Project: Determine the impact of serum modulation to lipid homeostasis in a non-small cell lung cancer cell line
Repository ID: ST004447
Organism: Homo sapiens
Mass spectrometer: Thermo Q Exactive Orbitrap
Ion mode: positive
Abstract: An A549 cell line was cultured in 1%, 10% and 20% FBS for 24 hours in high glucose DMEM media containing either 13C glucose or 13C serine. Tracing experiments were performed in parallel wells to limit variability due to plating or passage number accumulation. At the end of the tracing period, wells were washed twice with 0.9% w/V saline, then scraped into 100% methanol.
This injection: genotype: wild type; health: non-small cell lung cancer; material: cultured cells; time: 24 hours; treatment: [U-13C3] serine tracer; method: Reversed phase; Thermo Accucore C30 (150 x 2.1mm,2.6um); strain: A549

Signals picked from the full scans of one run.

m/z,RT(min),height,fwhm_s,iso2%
322.185,23.73,8.7e4,17,-
962.816,23.75,6.8e5,10,-
956.805,23.75,4.3e5,6,29
919.714,23.75,2.4e5,10,-
928.772,23.75,1.7e5,27,-
369.428,23.75,1.0e5,39,-
625.518,23.75,9.7e4,6,-
520.395,23.75,9.2e4,8,-
895.714,23.76,3.9e5,17,-
603.534,23.76,2.7e5,12,-
1078.878,23.76,1.6e5,8,-
468.389,23.76,1.4e5,159,-
403.232,23.78,8.9e4,59,-
575.501,23.79,4.9e5,13,-
989.834,23.79,1.4e5,7,-
604.537,23.79,1.3e5,9,-
549.415,23.79,8.8e4,24,-
689.691,23.80,9.2e4,19,-
897.721,23.80,9.0e4,7,-
1052.862,23.81,4.8e5,7,-
941.754,23.81,1.4e5,10,-
1314.313,23.81,1.1e5,122,-
577.518,23.82,6.1e5,12,-
981.786,23.82,4.7e5,8,27
988.831,23.82,1.9e5,7,-
902.757,23.82,1.8e5,33,-
998.764,23.82,9.8e4,5,-
843.683,23.83,6.4e5,9,-
878.796,23.83,9.4e4,8,-
912.687,23.83,8.6e4,5,-
906.789,23.84,1.3e5,16,-
917.756,23.84,8.5e4,4,-
910.784,23.85,7.0e5,7,-
997.761,23.85,1.5e5,8,-
851.250,23.85,1.2e5,58,-
470.259,23.85,1.1e5,140,-
453.238,23.85,8.6e4,12,-
225.060,23.85,8.5e4,8,-
554.176,23.86,7.5e5,977,-
523.471,23.86,5.4e5,8,-
844.687,23.86,3.8e5,9,-
971.745,23.86,3.2e5,9,-
578.522,23.86,2.5e5,12,-
497.259,23.86,1.1e5,126,-
925.268,23.86,9.8e4,24,-
910.256,23.86,9.1e4,41,-
912.800,23.87,6.9e5,13,-
551.270,23.87,4.9e5,985,-
324.201,23.87,2.4e5,975,-
817.667,23.87,2.2e5,7,-
854.758,23.88,3.3e5,6,-
1207.328,23.88,1.2e5,7,-
903.762,23.88,9.1e4,6,-
880.774,23.89,3.7e5,10,23
972.749,23.89,2.2e5,8,-
604.348,23.89,1.3e5,379,-
549.415,23.89,9.9e4,16,-
499.366,23.89,8.8e4,28,-
551.503,23.90,4.3e5,10,-
1202.332,23.90,2.7e5,12,-
896.718,23.90,2.0e5,18,-
982.821,23.90,1.3e5,5,-
888.443,23.90,1.2e5,43,-
926.267,23.90,8.8e4,36,-
924.269,23.91,1.1e5,84,-
596.221,23.91,9.0e4,86,-
601.518,23.92,1.1e5,10,-
303.195,23.93,9.0e4,17,-
253.195,23.94,9.4e4,216,-
1007.802,23.94,8.9e4,9,-
424.363,23.95,1.0e5,218,-
365.105,23.96,1.0e5,208,-
732.598,23.97,1.0e5,4,-
586.336,23.99,1.1e5,100,-
958.822,24.01,1.3e5,7,-
841.726,24.01,1.3e5,8,-
589.588,24.01,8.6e4,20,-
520.395,24.02,8.6e4,6,-
523.452,24.02,8.5e4,18,-
721.575,24.03,9.1e4,12,-
1242.340,24.06,4.7e5,7,13
1242.840,24.06,2.9e5,8,-
1239.344,24.06,1.1e5,6,-
914.761,24.07,3.0e5,6,24
815.709,24.07,1.4e5,9,-
324.237,24.07,8.6e4,26,-
892.827,24.08,3.1e5,7,-
997.762,24.08,1.1e5,14,-
780.744,24.08,9.8e4,3,-
943.772,24.08,9.1e4,8,-
1054.878,24.09,2.8e5,8,-
754.728,24.11,1.0e5,7,-
909.729,24.11,9.5e4,5,-
1028.863,24.13,4.3e5,15,-
893.758,24.13,2.8e5,17,-
465.216,24.13,1.2e5,662,-
925.270,24.13,8.8e4,17,-
491.373,24.14,8.4e4,6,-
991.851,24.15,1.8e5,16,-
883.714,24.15,1.4e5,10,-
856.774,24.15,1.4e5,8,-
283.169,24.15,1.0e5,61,-
613.162,24.15,8.6e4,9,-
867.741,24.16,6.4e5,9,18
568.533,24.16,6.0e5,6,-
1003.850,24.16,5.4e5,26,-
538.286,24.16,8.7e4,24,-
556.534,24.17,2.6e5,10,-
882.790,24.17,2.0e5,11,-
620.564,24.17,1.2e5,6,-
947.878,24.17,1.0e5,5,-
984.835,24.17,9.1e4,3,-
971.745,24.18,4.3e5,7,-
990.847,24.18,2.2e5,16,-
947.746,24.18,1.8e5,10,-
940.777,24.18,1.7e5,7,-
931.771,24.19,7.3e5,8,23
1276.352,24.19,3.4e5,7,-
918.841,24.19,3.0e5,5,-
1281.349,24.19,1.5e5,9,-
563.503,24.19,1.1e5,9,-
605.550,24.19,9.4e4,7,-
857.699,24.20,1.0e5,8,-
760.462,24.20,8.6e4,53,-
841.726,24.21,4.6e5,7,-
1280.848,24.21,2.0e5,6,-
948.750,24.21,1.2e5,8,-
806.759,24.21,1.1e5,17,-
591.225,24.21,8.8e4,5,-
1280.349,24.22,3.5e5,7,-
921.730,24.22,1.3e5,28,-
958.820,24.22,1.3e5,8,-
1228.298,24.22,9.8e4,30,-
903.761,24.22,8.9e4,9,-
964.831,24.22,5.7e5,21,-
945.730,24.22,3.3e5,7,-
982.821,24.22,1.5e5,6,-
712.601,24.22,1.4e5,8,-
1081.897,24.22,1.2e5,8,-
905.756,24.23,5.5e5,29,-
815.710,24.23,2.3e5,6,-
780.744,24.23,1.7e5,9,-
579.534,24.23,1.1e5,6,-
763.415,24.23,1.0e5,54,-
984.274,24.23,8.6e4,8,-
594.550,24.25,3.7e5,7,-
551.502,24.25,9.1e4,15,-
871.766,24.25,8.5e4,3,-
866.811,24.26,6.1e5,6,-
888.746,24.26,5.0e5,6,26
906.790,24.26,1.8e5,8,-
1080.894,24.26,1.5e5,9,-
908.805,24.27,1.0e5,12,-
716.618,24.31,2.4e5,7,-
721.576,24.32,1.1e5,23,-
357.146,24.32,1.1e5,43,-
579.514,24.32,9.3e4,31,-
754.728,24.33,1.1e5,9,-
880.774,24.33,1.0e5,7,-
411.093,24.34,1.1e5,61,-
1313.861,24.36,2.8e5,8,-
1313.360,24.36,1.0e5,8,-
1010.822,24.38,1.3e5,13,-
999.777,24.42,1.1e5,6,-
983.802,24.43,3.6e5,23,29
923.745,24.44,6.2e5,8,23
973.760,24.44,2.0e5,10,-
1009.818,24.44,1.4e5,16,-
919.772,24.44,1.3e5,7,-
355.069,24.45,6.3e5,960,-
931.845,24.45,2.2e5,14,-
990.846,24.45,1.6e5,8,-
1250.302,24.45,1.1e5,18,-
594.572,24.45,1.0e5,66,-
718.385,24.45,9.0e4,13,-
503.107,24.45,8.7e4,20,-
605.540,24.45,8.7e4,5,-
957.787,24.46,6.3e5,12,-
556.441,24.46,1.4e5,93,-
541.291,24.46,1.3e5,172,-
425.310,24.46,9.4e4,149,-
905.755,24.47,2.5e5,7,-
947.745,24.47,1.4e5,10,-
600.467,24.47,1.3e5,124,-
848.515,24.47,9.5e4,6,-
645.664,24.48,1.4e5,31,-
322.176,24.48,1.2e5,3,-
271.114,24.48,9.6e4,26,-
390.110,24.48,9.1e4,17,-
934.821,24.49,2.0e5,7,-
939.713,24.49,1.5e5,9,-
797.741,24.49,8.5e4,3,-
225.060,24.49,8.5e4,33,-
703.213,24.50,2.2e5,677,-
1355.367,24.50,2.1e5,9,-
791.592,24.50,1.4e5,22,-
1186.287,24.50,9.2e4,9,-
499.366,24.50,8.9e4,28,-
313.273,24.50,8.6e4,17,-
616.463,24.50,6.5e5,1133,-
464.212,24.50,5.3e5,970,-
338.180,24.50,2.1e5,918,-
1314.313,24.50,1.6e5,11,-
356.068,24.50,1.5e5,155,-
764.572,24.50,1.5e5,11,-
984.837,24.50,1.5e5,6,-
443.340,24.50,1.3e5,174,-
960.893,24.50,1.3e5,8,-
966.732,24.50,1.2e5,7,-
588.316,24.50,1.2e5,115,-
557.408,24.50,1.1e5,97,-
896.296,24.50,1.1e5,5,-
566.571,24.50,1.1e5,71,-
998.286,24.50,1.0e5,11,-
966.847,24.51,3.6e5,17,33
630.331,24.51,2.0e5,100,-
367.268,24.51,1.4e5,637,-
935.825,24.51,1.3e5,10,-
932.860,24.51,1.3e5,11,-
588.353,24.51,1.3e5,156,-
658.652,24.51,1.0e5,37,-
438.305,24.51,9.8e4,5,-
925.269,24.51,8.9e4,9,-
250.038,24.51,8.8e4,23,-
622.306,24.52,7.1e5,984,-
1353.868,24.52,6.5e5,7,17
1354.368,24.52,5.0e5,7,-
436.217,24.52,3.6e5,969,-
629.194,24.52,3.1e5,946,33
790.588,24.52,3.0e5,146,-
1350.371,24.52,2.6e5,11,-
372.100,24.52,2.3e5,72,-
572.326,24.52,2.1e5,748,-
914.765,24.52,1.4e5,10,-
615.449,24.52,1.2e5,13,-
788.573,24.52,1.1e5,20,-
606.553,24.52,1.1e5,10,-
999.288,24.52,1.1e5,23,-
530.311,24.52,1.1e5,126,-
694.327,24.52,1.0e5,40,-
578.436,24.52,1.0e5,7,-
984.273,24.52,9.9e4,20,-
804.488,24.52,9.9e4,79,-
960.835,24.52,9.9e4,4,-
391.283,24.52,9.6e4,17,-
596.222,24.52,9.1e4,152,-
549.415,24.52,8.6e4,13,-
940.831,24.53,6.0e5,20,-
338.253,24.53,2.8e5,961,-
730.582,24.53,2.8e5,7,-
704.209,24.53,1.8e5,19,-
638.626,24.53,1.5e5,122,-
1132.312,24.53,1.1e5,28,-
369.428,24.53,1.1e5,38,-
1015.848,24.53,9.0e4,8,-
575.257,24.53,8.7e4,6,-
818.428,24.54,2.1e5,46,-
850.252,24.54,1.8e5,21,-
972.248,24.54,1.7e5,21,-
934.878,24.54,1.4e5,6,-
778.229,24.54,1.3e5,24,-
591.225,24.54,1.1e5,15,-
360.362,24.54,1.1e5,723,-
718.383,24.54,8.9e4,9,-
1030.878,24.55,3.6e5,21,-
964.830,24.55,3.0e5,10,-
940.717,24.55,2.0e5,9,-
388.393,24.55,1.7e5,805,-
344.225,24.55,1.4e5,63,-
324.237,24.55,9.3e4,585,-
913.696,24.56,1.6e5,6,-
717.621,24.56,1.6e5,7,-
698.358,24.56,1.4e5,26,-
906.671,24.56,1.1e5,10,-
760.463,24.56,8.9e4,45,-
549.487,24.57,2.6e5,9,-
913.759,24.57,2.3e5,9,-
942.839,24.57,1.5e5,18,-
852.248,24.57,1.3e5,22,-
357.066,24.57,1.1e5,350,-
930.838,24.58,6.9e5,10,-
642.323,24.58,3.0e5,779,-
555.176,24.58,3.0e5,915,-
856.774,24.58,2.1e5,5,-
776.231,24.58,2.1e5,212,-
501.382,24.58,1.8e5,317,-
575.501,24.58,1.4e5,11,-
666.657,24.58,1.0e5,190,-
849.633,24.58,9.8e4,12,-
910.256,24.58,9.4e4,18,-
275.258,24.58,9.4e4,23,-
636.571,24.58,8.8e4,5,-
515.289,24.59,5.1e5,983,-
716.617,24.59,3.0e5,8,-
829.801,24.59,2.7e5,7,-
484.348,24.59,1.0e5,213,-
949.761,24.59,8.7e4,6,-
694.688,24.59,8.5e4,14,-
605.550,24.60,2.3e5,9,-
999.777,24.60,1.1e5,9,-
572.306,24.60,1.0e5,4,-
453.238,24.60,9.7e4,22,-
892.540,24.61,1.1e5,13,-
788.478,24.61,8.6e4,5,-
628.194,24.62,6.1e5,973,-
481.156,24.62,1.5e5,116,-
249.184,24.62,9.7e4,63,-
571.303,24.63,6.2e5,1090,-
845.700,24.63,5.4e5,7,20
887.744,24.63,2.6e5,7,-
382.279,24.63,2.3e5,833,-
848.630,24.63,1.6e5,25,-
939.818,24.63,1.6e5,7,-
523.471,24.63,1.3e5,7,-
1057.898,24.64,1.3e5,16,-
394.196,24.64,1.2e5,126,-
974.765,24.64,9.9e4,5,-
516.292,24.64,8.7e4,89,-
998.287,24.64,8.5e4,6,-
579.534,24.65,2.2e5,10,-
537.524,24.65,1.3e5,5,-
1387.381,24.66,1.6e5,5,-
992.863,24.66,1.6e5,20,-
957.787,24.67,4.1e5,7,-
690.608,24.67,2.7e5,8,-
973.759,24.67,1.3e5,7,-
1392.879,24.69,9.5e4,3,-
693.557,24.70,2.9e5,6,-
1056.894,24.71,1.7e5,17,-
583.566,24.71,8.9e4,128,-
933.788,24.78,4.1e5,9,27
931.844,24.78,1.5e5,15,-
949.762,24.78,1.1e5,8,-
921.788,24.79,1.5e5,9,-
843.742,24.79,1.2e5,8,-
575.258,24.79,8.5e4,6,-
384.193,24.83,8.7e4,39,-
579.515,24.84,9.3e4,38,-
910.822,24.85,6.7e5,8,21
919.847,24.85,8.5e4,10,-
915.778,24.86,1.1e5,8,-
895.773,24.88,4.6e5,9,24
624.570,24.88,1.3e5,6,-
946.873,24.88,9.3e4,9,-
911.747,24.89,1.1e5,7,-
619.615,24.90,6.7e5,7,11
892.824,24.91,7.2e5,10,-
376.395,24.91,5.6e5,6,-
858.790,24.91,1.5e5,9,-
869.832,24.91,9.8e4,5,-
870.760,24.92,2.7e5,9,-
889.762,24.92,1.6e5,6,-
983.803,24.92,1.3e5,12,-
591.533,24.92,1.0e5,9,-
572.307,24.92,8.5e4,14,-
1316.199,24.93,4.1e5,6,50
985.818,24.93,1.7e5,19,-
650.586,24.93,1.1e5,6,-
742.649,24.94,5.7e5,8,16
697.591,24.94,2.1e5,6,-
885.730,24.94,1.1e5,9,-
1377.062,24.94,1.1e5,6,-
304.248,24.94,1.0e5,760,-
1035.929,24.94,9.1e4,3,-
975.777,24.94,8.7e4,6,-
329.156,24.94,8.5e4,40,-
869.756,24.95,4.5e5,9,-
959.803,24.95,2.6e5,9,23
984.805,24.95,1.0e5,8,-
612.664,24.95,9.5e4,26,-
219.195,24.96,8.7e4,28,-
777.531,24.97,1.0e5,5,-
804.489,24.97,8.9e4,15,-
834.790,24.98,6.0e5,16,16
844.744,24.98,1.1e5,8,-
839.746,24.98,1.1e5,13,-
936.837,24.99,1.9e5,10,-
957.787,24.99,1.2e5,7,-
984.274,24.99,8.5e4,12,-
840.792,25.00,2.4e5,8,-
843.741,25.01,2.0e5,7,-
702.618,25.02,9.2e4,5,-
813.731,25.03,1.5e5,12,-
563.542,25.04,8.7e4,9,-
808.775,25.05,6.7e5,13,17
477.464,25.08,8.9e4,42,-
782.759,25.12,3.6e5,7,16
537.524,25.12,1.1e5,9,-
968.863,25.13,1.9e5,22,-
268.263,25.13,9.0e4,15,-
942.847,25.18,5.3e5,9,24
1011.834,25.18,1.2e5,10,-
1018.878,25.18,1.0e5,8,-
935.803,25.19,5.5e5,14,26
951.777,25.19,1.6e5,9,-
631.565,25.19,1.4e5,9,-
1009.888,25.19,1.0e5,13,-
694.689,25.21,9.5e4,26,-
579.553,25.21,8.5e4,14,-
669.558,25.23,1.4e5,9,-
